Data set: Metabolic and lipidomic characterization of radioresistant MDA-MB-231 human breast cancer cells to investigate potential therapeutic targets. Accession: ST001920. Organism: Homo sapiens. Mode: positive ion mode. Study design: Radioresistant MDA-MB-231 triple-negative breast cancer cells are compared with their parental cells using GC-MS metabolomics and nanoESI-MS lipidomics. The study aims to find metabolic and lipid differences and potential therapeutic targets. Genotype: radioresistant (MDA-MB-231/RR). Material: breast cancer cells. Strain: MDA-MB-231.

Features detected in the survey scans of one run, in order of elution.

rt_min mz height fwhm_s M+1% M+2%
0.77 813.4 1.8e4 5 - -
0.77 590.6 1.8e4 3 - -
0.77 706.8 1.8e4 1 - -
0.77 784.7 3.7e4 7 - -
0.77 720.2 3.7e4 3 - -
0.77 799.6 2.7e4 5 - -
0.77 800.0 2.2e4 1 - -
0.77 828.6 1.9e4 2 - -
0.77 843.0 2.6e4 5 - -
0.77 615.0 2.3e4 7 - -
0.77 678.1 2.1e4 1 - -
0.77 594.6 3.3e4 3 - -
0.77 774.7 2.8e4 8 - -
0.77 799.3 2.5e4 1 - -
0.77 1014.5 2.3e4 1 - -
0.77 762.2 3.2e4 2 - -
0.77 783.6 2.9e4 2 - -
0.77 594.1 2.7e4 8 - -
0.77 985.7 2.6e4 1 - -
0.77 766.4 2.5e4 10 - -
0.77 590.9 2.2e4 7 - -
0.77 684.2 2.1e4 1 - -
0.78 758.1 3.5e4 5 - -
0.78 790.3 3.2e4 5 - -
0.78 624.1 2.3e4 0 - -
0.78 687.6 2.0e4 6 - -
0.78 807.3 1.9e4 5 - -
0.78 1156.5 1.8e4 2 - -
0.78 522.8 2.7e4 2 - -
0.78 641.0 2.4e4 15 - -
0.78 730.5 2.0e4 6 - -
0.78 780.6 2.0e4 4 77 -
0.78 719.9 1.9e4 1 - -
0.78 684.9 1.9e4 3 - -
0.78 814.9 3.7e4 2 72 -
0.78 1171.0 3.0e4 1 - -
0.78 721.4 2.6e4 4 - -
0.78 805.0 3.4e4 8 - -
0.78 815.0 2.9e4 6 - -
0.78 1035.6 2.6e4 4 - -
0.78 624.9 2.5e4 11 - -
0.78 576.8 2.5e4 10 - -
0.78 597.0 2.1e4 3 - -
0.78 531.6 1.9e4 1 - -
0.78 671.3 2.4e4 3 - -
0.78 684.1 2.3e4 9 - -
0.78 687.3 2.3e4 6 - -
0.78 896.8 2.3e4 2 70 -
0.78 810.3 2.2e4 7 - -
0.78 792.6 2.2e4 6 - -
0.78 986.1 2.1e4 2 - -
0.78 750.7 2.1e4 1 57 -
0.78 1037.8 1.9e4 4 - -
0.79 585.1 3.5e4 5 48 -
0.79 575.8 3.1e4 1 - -
0.79 1008.5 2.3e4 5 - -
0.79 580.3 2.0e4 2 - -
0.79 680.0 1.8e4 7 - -
0.79 613.0 2.2e4 8 - -
0.79 769.4 2.0e4 3 - -
0.79 766.4 1.9e4 5 - -
0.79 817.0 3.4e4 3 - -
0.79 759.5 3.3e4 7 - -
0.79 1008.9 3.1e4 2 - -
0.79 844.2 2.4e4 2 - -
0.79 1039.1 1.9e4 9 - -
0.79 777.5 1.8e4 3 - -
0.79 733.6 3.6e4 7 - -
0.79 607.2 1.8e4 7 - -
0.79 1036.8 2.9e4 8 - -
0.79 564.2 2.9e4 9 50 -
0.79 833.0 2.6e4 7 - -
0.79 704.2 2.3e4 7 - -
0.79 1055.1 2.1e4 2 85 -
0.79 776.9 2.1e4 4 - -
0.79 639.4 1.9e4 2 - -
0.80 719.5 2.3e4 9 - -
0.80 1072.5 2.0e4 1 - -
0.80 586.1 2.0e4 3 61 -
0.80 686.1 2.0e4 1 - -
0.80 810.6 3.0e4 5 - -
0.80 1019.2 1.9e4 1 - -
0.80 504.6 2.4e4 2 - -
0.80 1039.6 2.4e4 3 64 -
0.80 719.8 2.4e4 1 - -
0.80 718.2 2.1e4 3 - -
0.80 780.5 2.1e4 4 - -
0.80 813.6 1.9e4 5 - -
0.80 762.2 3.1e4 1 68 -
0.80 806.4 2.6e4 8 - -
0.80 703.7 2.4e4 1 - -
0.80 484.9 2.0e4 2 - -
0.80 598.8 1.8e4 2 - -
0.80 703.5 3.1e4 4 - -
0.80 706.6 2.6e4 6 - -
0.80 822.8 2.4e4 3 - -
0.80 1038.6 2.0e4 3 - -
0.81 895.5 3.6e4 8 - -
0.81 612.4 2.3e4 2 - -
0.81 822.5 2.3e4 11 - -
